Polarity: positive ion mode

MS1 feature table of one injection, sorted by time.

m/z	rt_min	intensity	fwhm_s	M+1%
258.884	0.11	1.3e1	4	-
128.953	0.12	4.1e1	6	-
117.931	0.14	1.6e1	4	-
128.950	0.15	4.2e1	7	-
117.937	0.15	2.2e1	6	-
186.957	0.17	3.3e1	4	-
112.957	0.19	1.4e1	11	-
130.967	0.21	3.9e1	5	-
143.954	0.21	2.2e1	4	-
142.955	0.23	1.1e1	4	-
139.959	0.23	1.1e1	6	-
145.928	0.25	2.8e1	12	-
135.945	0.28	1.1e1	6	-
145.931	0.30	3.1e1	4	-
143.954	0.33	1.7e1	3	-
130.966	0.36	4.2e1	20	-
117.934	0.39	2.5e1	10	-
186.955	0.40	2.7e1	3	-
143.958	0.40	1.4e1	4	-
142.959	0.41	1.3e1	2	-
145.926	0.43	2.4e1	8	-
139.960	0.46	1.5e1	6	-
117.934	0.49	2.2e1	3	-
143.955	0.50	2.5e1	4	-
135.943	0.51	1.4e1	5	-
117.935	0.57	2.1e1	7	-
112.959	0.59	1.6e1	4	-
130.963	0.60	3.1e1	6	-
118.937	0.61	1.1e1	5	-
145.932	0.63	2.7e1	7	-
143.954	0.63	2.0e1	5	-
113.963	0.65	4.6e1	19	-
146.162	0.68	3.9e1	6	-
218.982	0.69	1.7e1	3	-
451.889	0.70	4.8e1	3	-
100.023	0.70	4.4e1	5	-
129.022	0.70	3.7e1	4	-
611.885	0.71	7.2e1	4	-
214.912	0.71	7.0e1	3	-
112.968	0.71	7.0e1	3	-
610.880	0.71	6.9e1	4	-
496.902	0.71	6.9e1	4	-
613.868	0.71	6.7e1	3	-
231.920	0.71	6.3e1	4	-
499.889	0.71	4.6e1	4	-
215.910	0.71	4.5e1	4	-
756.840	0.71	4.5e1	3	-
701.782	0.71	4.3e1	3	-
481.846	0.71	3.7e1	2	-
132.996	0.71	3.3e1	4	-
483.844	0.71	3.3e1	2	-
130.017	0.71	2.9e1	4	-
116.989	0.71	2.8e1	3	-
123.041	0.71	2.8e1	4	-
842.821	0.71	2.5e1	3	-
729.842	0.71	1.8e1	3	-
799.821	0.71	1.7e1	3	-
402.935	0.71	1.4e1	2	-
452.899	0.72	7.3e1	4	-
450.896	0.72	7.2e1	4	-
255.941	0.72	6.2e1	4	-
614.867	0.72	5.3e1	4	-
754.847	0.72	4.9e1	3	-
263.930	0.72	4.7e1	4	-
300.904	0.72	4.4e1	3	-
615.851	0.72	4.2e1	3	-
297.940	0.72	4.0e1	3	-
583.889	0.72	3.6e1	3	-
115.988	0.72	2.8e1	4	-
758.816	0.72	2.7e1	4	63
637.796	0.72	2.4e1	3	-
232.923	0.72	1.9e1	3	-
110.261	0.72	1.9e1	4	-
156.012	0.72	1.8e1	4	-
556.854	0.73	4.2e1	3	-
557.843	0.73	4.1e1	4	-
226.982	0.73	4.0e1	4	-
222.906	0.74	3.3e1	4	-
265.929	0.74	2.9e1	3	-
804.558	0.79	7.0e1	3	-
1026.451	0.80	6.4e1	2	-
133.057	0.84	5.2e1	4	-
120.064	0.85	6.9e1	3	-
304.148	0.85	3.3e1	6	-
298.985	0.85	2.8e1	3	-
252.970	0.88	3.9e1	4	-
193.066	0.92	5.7e1	3	-
1209.348	0.93	6.9e1	2	-
462.173	0.94	5.0e1	5	-
136.058	0.94	4.8e1	3	-
306.126	0.94	4.4e1	3	-
677.172	0.94	4.3e1	2	-
514.118	0.95	6.8e1	4	-
712.184	0.95	5.9e1	3	-
558.076	0.95	4.3e1	5	-
115.037	0.95	1.6e1	6	-
576.094	0.96	6.1e1	4	-
414.034	0.96	2.8e1	5	-
739.157	0.96	5.8e1	5	36
1141.222	0.96	4.4e1	3	-
673.158	0.96	4.1e1	3	-
775.138	0.96	3.0e1	4	-
525.648	0.96	2.4e1	5	-
542.128	0.96	1.9e1	5	-
805.173	0.97	5.8e1	2	-
133.057	0.97	4.1e1	11	-
1545.317	0.97	3.9e1	3	-
102.055	0.97	2.4e1	5	-
455.008	0.98	4.8e1	3	-
1581.295	0.98	4.2e1	4	-
1240.167	0.98	2.9e1	4	-
861.109	0.99	4.6e1	6	-
776.113	0.99	4.6e1	5	55
837.134	0.99	3.4e1	8	-
185.008	0.99	2.3e1	3	-
995.046	0.99	1.7e1	4	-
463.060	1.01	2.8e1	3	-
1337.132	1.01	1.5e1	5	-
104.067	1.01	1.2e1	5	-
738.137	1.02	4.4e1	7	-
874.081	1.02	2.4e1	5	-
441.080	1.02	1.3e1	4	-
739.146	1.03	3.6e1	5	-
163.054	1.03	1.5e1	4	-
591.973	1.03	1.1e1	3	-
531.050	1.05	2.8e1	6	-
102.052	1.05	2.4e1	10	-
275.990	1.06	5.1e1	5	-
305.993	1.06	1.9e1	8	-
414.046	1.07	1.2e1	5	-
495.014	1.07	4.6e1	9	-
463.050	1.07	2.1e1	5	-
174.894	1.07	1.5e1	6	-
116.033	1.07	1.1e1	4	-
143.028	1.08	1.3e1	3	-
116.068	1.08	1.2e1	6	-
169.010	1.11	4.2e1	9	-
205.951	1.11	2.0e1	5	-
113.024	1.12	1.3e1	7	-
277.966	1.14	5.3e1	3	-
277.021	1.14	3.2e1	6	-
139.032	1.14	2.9e1	5	-
227.019	1.14	2.0e1	4	-
495.004	1.15	3.2e1	11	-
134.037	1.15	1.9e1	3	-
139.037	1.16	2.1e1	5	-
601.050	1.16	1.6e1	5	-
305.994	1.16	1.3e1	6	-
141.011	1.16	1.2e1	5	-
384.074	1.17	1.2e1	3	-
276.115	1.19	7.0e1	4	-
113.961	1.21	1.6e1	13	-
157.014	1.23	1.3e1	8	-
365.100	1.26	4.0e1	8	-
396.030	1.27	3.4e1	7	-
134.039	1.27	1.2e1	4	-
133.059	1.28	1.5e1	6	-
275.994	1.29	3.3e1	3	-
128.037	1.29	1.2e1	3	-
146.091	1.31	6.2e1	3	-
101.018	1.31	1.2e1	6	-
308.079	1.32	2.9e1	3	-
127.033	1.32	2.4e1	5	-
277.107	1.32	2.1e1	4	-
152.057	1.32	1.7e1	5	-
136.057	1.33	3.9e1	3	-
143.036	1.33	1.4e1	5	-
124.037	1.34	3.1e1	4	-
145.047	1.34	1.1e1	5	-
494.996	1.34	1.6e1	4	-
138.054	1.34	1.1e1	7	-
130.968	1.35	1.3e1	5	-
185.004	1.36	6.8e1	7	-
141.958	1.36	2.7e1	6	-
113.964	1.36	1.8e1	9	-
115.036	1.37	1.1e1	6	-
246.981	1.39	3.4e1	6	-
571.054	1.39	1.7e1	4	-
302.963	1.39	1.2e1	4	-
570.040	1.40	1.6e1	3	-
131.027	1.40	1.1e1	4	-
435.954	1.40	5.2e1	7	-
134.037	1.41	1.7e1	7	-
175.022	1.42	6.3e1	7	8
129.016	1.42	5.7e1	4	-
157.011	1.42	3.8e1	8	-
123.053	1.42	3.8e1	4	-
104.051	1.42	3.4e1	5	-
152.057	1.42	1.6e1	2	-
147.027	1.42	1.6e1	3	-
452.990	1.42	1.4e1	7	-
308.088	1.42	1.2e1	5	-
269.967	1.43	5.7e1	5	-
130.960	1.43	1.4e1	4	-
102.052	1.44	1.6e1	5	-
271.964	1.45	2.0e1	3	-
451.973	1.45	1.8e1	4	-
170.015	1.46	1.5e1	4	-
148.060	1.47	3.1e1	8	-
125.019	1.49	3.3e1	5	-
